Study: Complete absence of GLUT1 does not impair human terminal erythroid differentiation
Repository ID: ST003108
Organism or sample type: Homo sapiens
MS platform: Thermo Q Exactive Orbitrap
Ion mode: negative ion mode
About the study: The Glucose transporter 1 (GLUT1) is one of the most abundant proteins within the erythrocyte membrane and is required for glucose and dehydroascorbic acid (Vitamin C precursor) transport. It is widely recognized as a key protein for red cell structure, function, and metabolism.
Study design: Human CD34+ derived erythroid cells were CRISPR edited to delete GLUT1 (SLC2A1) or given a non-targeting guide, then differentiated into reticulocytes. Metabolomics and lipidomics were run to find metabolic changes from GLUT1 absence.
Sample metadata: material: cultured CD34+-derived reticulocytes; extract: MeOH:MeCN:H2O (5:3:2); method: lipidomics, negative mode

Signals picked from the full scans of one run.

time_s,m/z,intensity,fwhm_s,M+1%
9,214.0981,1.0e4,7,-
9,271.1665,8.7e3,5,-
9,296.1615,8.5e3,3,-
9,212.1401,8.4e3,4,-
10,141.0546,1.2e4,7,-
10,161.0822,1.1e4,3,-
10,159.0139,8.4e3,4,-
11,222.0880,1.1e4,6,-
11,189.1026,1.1e4,8,-
11,200.0823,9.9e3,5,-
11,186.0773,1.1e4,8,-
11,218.9579,8.4e3,9,-
11,229.1189,9.1e3,3,-
11,817.1563,8.9e3,5,-
18,862.9040,1.7e5,4,-
19,442.9926,1.8e5,4,-
19,302.9082,1.7e5,10,-
19,640.8559,1.6e5,4,-
21,360.9893,2.0e5,5,-
21,181.0085,1.4e5,4,-
21,227.1008,1.3e5,7,-
21,336.9452,1.3e5,4,-
22,145.0970,1.7e5,11,-
23,268.8008,6.9e4,3,-
23,165.0270,5.8e4,4,-
23,335.0895,9.0e4,9,-
23,343.1057,8.7e4,4,-
23,305.0790,5.5e4,5,-
23,311.0446,5.3e4,8,-
24,221.0663,1.4e5,17,-
24,283.0286,1.0e5,44,-
24,223.0753,9.3e4,13,-
24,322.0690,8.5e4,9,-
24,269.0813,6.0e4,10,-
24,307.9583,5.6e4,9,-
24,246.9394,4.9e4,14,-
25,208.1088,4.5e4,8,-
25,153.0658,4.4e4,59,-
25,141.0908,4.3e4,10,-
25,217.1088,3.7e4,43,-
25,267.0656,1.5e5,19,-
25,211.0942,5.2e4,3,-
25,506.9919,3.2e4,10,-
26,129.0908,1.8e5,6,-
26,136.0392,1.1e5,5,-
26,213.0948,4.0e4,3,-
26,273.1167,3.3e4,2,-
26,463.0102,2.8e4,7,-
27,195.1383,3.9e4,4,-
27,251.1289,6.4e4,6,-
27,237.1126,4.7e4,2,-
27,239.0707,4.2e4,12,-
27,252.0739,2.1e4,11,-
27,193.0862,2.0e4,32,-
28,158.9380,1.3e5,55,-
28,149.0084,8.2e4,11,-
28,317.9764,6.3e4,46,-
28,316.9788,4.2e4,44,-
28,155.0702,3.4e4,12,-
28,207.1385,3.3e4,5,-
28,284.0303,2.2e4,12,-
28,215.1104,1.2e5,3,22
28,209.1541,1.2e5,4,-
28,243.0999,9.9e4,3,-
28,341.0771,7.2e4,4,-
28,192.9579,7.0e4,42,-
28,197.0996,3.9e4,3,-
28,237.1036,3.4e4,9,-
28,147.0472,2.9e4,3,-
28,267.1603,2.8e4,3,-
28,275.1324,2.7e4,3,-
28,270.0031,2.4e4,11,-
28,265.0499,2.2e4,26,-
28,279.0769,9.2e4,3,-
28,325.1033,6.0e4,3,-
28,177.1276,5.0e4,3,-
28,149.0961,4.7e4,3,-
28,251.1649,3.0e4,4,-
28,161.0710,2.2e4,49,-
28,385.1244,2.2e4,2,-
29,241.1443,1.0e5,7,-
29,155.1066,3.9e4,24,-
29,257.1756,2.5e4,3,-
29,321.0656,1.9e4,5,-
29,151.0389,1.1e5,4,-
29,242.0514,4.0e4,15,-
29,168.0768,2.1e4,33,-
29,261.0381,2.1e4,7,-
29,249.0550,1.9e4,5,-
29,163.0601,1.9e4,6,-
30,138.0185,1.7e5,4,-
30,168.0017,6.4e4,11,-
30,628.3472,2.4e4,3,-
30,337.2362,1.8e4,11,-
30,177.0912,1.0e5,3,-
30,299.0064,6.3e4,29,-
30,275.0174,2.2e4,18,-
30,219.1022,2.0e4,2,-
30,272.0890,1.6e4,5,-
30,265.9555,1.6e4,12,-
